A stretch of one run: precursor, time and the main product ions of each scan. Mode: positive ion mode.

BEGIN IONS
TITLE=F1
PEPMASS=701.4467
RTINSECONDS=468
158.965 12
226.947 5
251.214 6
287.074 6
315.666 7
371.183 6
373.210 100
374.214 17
430.166 6
430.930 6
511.722 6
563.396 5
635.263 7
641.090 7
END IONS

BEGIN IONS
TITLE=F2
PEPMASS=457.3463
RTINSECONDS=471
107.090 10
140.057 10
147.115 12
251.158 17
289.088 12
316.165 10
318.189 11
355.175 11
361.213 13
365.306 12
368.226 10
372.266 11
374.261 13
457.351 100
END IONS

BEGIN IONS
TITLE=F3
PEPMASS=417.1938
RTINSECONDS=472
150.126 16
163.145 10
171.134 13
249.050 12
319.199 11
321.122 16
328.229 14
349.210 100
350.215 35
355.300 13
369.231 11
414.293 12
414.937 11
415.221 11
END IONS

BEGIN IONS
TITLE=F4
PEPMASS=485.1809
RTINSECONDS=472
173.074 13
276.111 14
289.159 12
302.103 16
319.071 14
319.121 12
339.205 13
343.192 12
349.211 100
350.221 30
355.183 17
421.171 14
443.331 12
482.389 11
END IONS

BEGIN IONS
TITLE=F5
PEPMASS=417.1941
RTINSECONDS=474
116.982 14
150.126 14
166.005 13
185.067 15
189.167 18
191.171 21
324.117 14
331.218 13
349.213 100
350.214 40
350.293 12
351.234 13
414.325 18
415.333 16
END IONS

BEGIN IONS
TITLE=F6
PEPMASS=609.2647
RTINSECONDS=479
200.952 26
223.086 7
262.918 6
489.287 8
515.240 6
516.247 8
531.242 24
532.242 16
560.231 8
591.264 47
592.272 12
592.359 8
594.279 7
609.270 100
END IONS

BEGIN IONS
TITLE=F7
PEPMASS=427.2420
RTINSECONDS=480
90.979 23
123.116 17
142.950 16
158.958 18
205.146 19
214.917 18
220.931 22
239.138 16
298.108 23
315.109 20
368.376 20
368.983 17
393.224 16
425.287 100
END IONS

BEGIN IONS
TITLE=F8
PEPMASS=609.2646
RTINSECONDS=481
200.950 71
213.016 33
237.129 26
270.970 27
295.143 35
391.241 27
531.226 41
532.239 27
541.223 27
550.253 28
591.251 100
592.266 61
606.882 28
607.390 40
END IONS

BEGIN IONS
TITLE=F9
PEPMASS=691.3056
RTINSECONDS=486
133.085 17
174.948 17
200.947 31
216.928 18
217.104 16
226.952 25
249.153 14
348.271 14
371.295 15
442.903 15
487.327 15
547.428 18
676.164 25
691.311 100
END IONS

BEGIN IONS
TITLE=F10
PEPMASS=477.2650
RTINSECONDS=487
149.133 13
180.079 11
202.072 12
211.114 12
215.052 15
243.077 15
250.134 11
254.948 12
340.290 13
357.275 12
364.187 100
365.187 39
366.182 38
475.322 27
END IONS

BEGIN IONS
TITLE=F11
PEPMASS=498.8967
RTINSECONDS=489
137.131 14
150.119 14
158.961 27
195.095 13
226.949 100
294.930 14
298.905 15
315.989 17
363.190 14
364.120 15
368.214 16
462.319 12
496.326 14
497.333 14
END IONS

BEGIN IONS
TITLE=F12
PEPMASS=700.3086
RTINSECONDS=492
158.974 8
226.951 18
271.941 5
290.156 7
363.227 5
363.936 6
659.290 100
659.370 8
660.298 34
661.299 10
663.340 5
677.306 6
690.157 5
698.427 5
END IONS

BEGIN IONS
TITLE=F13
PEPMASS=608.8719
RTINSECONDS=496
174.951 14
200.951 100
201.960 15
226.957 20
231.972 15
268.942 20
330.911 17
336.912 19
358.922 18
389.409 14
550.259 22
564.165 15
565.262 27
607.280 21
END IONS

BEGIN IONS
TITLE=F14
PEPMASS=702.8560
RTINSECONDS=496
134.998 13
200.960 13
226.952 100
273.219 14
294.933 16
298.139 14
301.220 12
361.945 16
382.897 12
430.920 16
437.195 12
442.079 11
501.172 17
659.298 17
END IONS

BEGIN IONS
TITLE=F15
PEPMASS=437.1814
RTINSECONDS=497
102.950 17
160.990 13
173.003 14
179.058 14
193.008 13
279.215 19
298.221 13
301.213 100
302.213 25
336.243 14
339.367 20
345.221 18
349.189 13
371.169 13
END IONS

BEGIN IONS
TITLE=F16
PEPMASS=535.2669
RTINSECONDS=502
175.950 3
233.153 2
262.921 6
307.151 2
330.252 2
434.243 4
506.242 3
507.275 9
508.276 5
516.269 2
520.237 2
532.854 3
533.254 3
535.273 100
END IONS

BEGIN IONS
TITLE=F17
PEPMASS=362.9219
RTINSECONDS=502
66.006 39
123.078 69
131.086 100
158.960 93
159.971 87
191.176 98
226.949 56
269.037 67
321.208 61
346.309 70
360.900 44
END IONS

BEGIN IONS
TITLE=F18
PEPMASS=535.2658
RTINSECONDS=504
158.963 69
179.069 76
200.955 86
246.948 63
265.972 77
277.162 73
285.080 67
328.237 100
366.176 84
435.263 71
447.252 76
463.251 64
495.142 66
532.333 93
END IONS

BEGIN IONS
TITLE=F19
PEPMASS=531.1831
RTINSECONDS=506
150.127 14
158.966 35
172.972 15
190.926 18
200.957 18
218.918 15
226.944 15
311.348 13
327.230 100
328.232 40
371.178 19
395.216 13
395.319 14
417.228 13
END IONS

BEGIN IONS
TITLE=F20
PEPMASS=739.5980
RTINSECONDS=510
184.075 19
243.940 25
291.085 11
377.238 14
379.257 14
381.298 100
382.301 22
383.305 14
385.246 11
441.929 12
548.370 13
572.844 11
652.919 11
697.490 13
END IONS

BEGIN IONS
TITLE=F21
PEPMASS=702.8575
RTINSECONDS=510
117.090 21
129.995 16
158.968 17
226.952 100
294.936 18
310.929 17
362.931 22
363.940 19
382.298 17
444.879 17
456.213 18
507.353 17
635.264 18
636.275 20
END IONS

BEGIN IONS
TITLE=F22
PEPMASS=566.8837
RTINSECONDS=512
90.981 12
158.964 28
159.117 17
226.951 100
227.944 14
237.845 17
288.917 18
301.255 17
331.198 15
336.934 14
365.240 12
365.301 14
399.211 18
401.290 13
END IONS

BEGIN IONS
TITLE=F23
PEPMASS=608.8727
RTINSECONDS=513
158.965 14
190.940 16
197.133 11
200.951 100
226.953 12
246.148 13
270.982 12
272.917 15
354.225 11
362.897 13
404.906 11
454.049 12
605.508 12
606.375 14
END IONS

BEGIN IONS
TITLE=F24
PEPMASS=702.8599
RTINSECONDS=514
90.977 13
226.776 18
226.952 100
226.976 13
243.942 14
294.939 29
304.906 13
329.237 16
336.941 15
339.236 16
362.926 25
480.182 13
567.191 17
699.496 18
END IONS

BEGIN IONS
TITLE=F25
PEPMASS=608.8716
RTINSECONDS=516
200.952 100
201.954 15
226.948 29
264.923 16
268.936 15
308.107 20
336.936 16
354.126 19
404.901 24
426.329 19
472.327 19
492.804 16
588.384 16
590.631 23
END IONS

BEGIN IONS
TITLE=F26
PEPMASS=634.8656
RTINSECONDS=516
158.957 17
174.956 17
185.127 20
226.951 100
240.929 13
276.141 21
288.919 13
310.929 11
340.904 12
362.930 15
391.241 14
418.874 12
602.326 11
633.365 13
END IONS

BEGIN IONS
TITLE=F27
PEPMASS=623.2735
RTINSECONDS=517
90.990 23
164.917 34
178.095 24
200.950 45
491.302 26
503.322 33
545.258 23
546.253 45
563.270 23
583.216 24
605.269 57
606.277 40
621.277 26
621.398 100
END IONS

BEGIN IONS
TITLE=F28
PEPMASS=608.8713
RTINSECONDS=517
163.133 13
200.951 100
226.946 14
249.153 13
257.250 18
265.964 13
273.149 18
336.927 18
344.104 16
378.911 12
385.249 12
531.315 13
605.828 17
607.318 11
END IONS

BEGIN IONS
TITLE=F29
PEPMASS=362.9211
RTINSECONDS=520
104.965 38
149.024 56
151.077 23
158.963 100
160.024 11
167.030 30
226.812 35
226.954 55
227.958 34
230.060 57
295.188 24
319.181 22
361.235 23
END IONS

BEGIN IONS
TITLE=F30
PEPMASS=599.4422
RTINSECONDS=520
158.968 46
175.149 47
200.952 97
220.934 64
226.947 82
262.971 72
322.182 53
335.240 54
341.243 46
432.909 48
463.167 55
521.328 100
523.192 46
579.201 51
END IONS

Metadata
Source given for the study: Scleractinia
Mass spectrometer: maXis
Preparation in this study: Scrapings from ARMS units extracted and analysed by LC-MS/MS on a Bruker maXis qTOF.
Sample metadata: setting: coral reef with pH gradient, Papua New Guinea; material: ARMS unit scrapings; method: maXis qTOF LC-MS
Study: Papua New Guinea pH gradient ARMS
Tags: marine, coral, ARMS
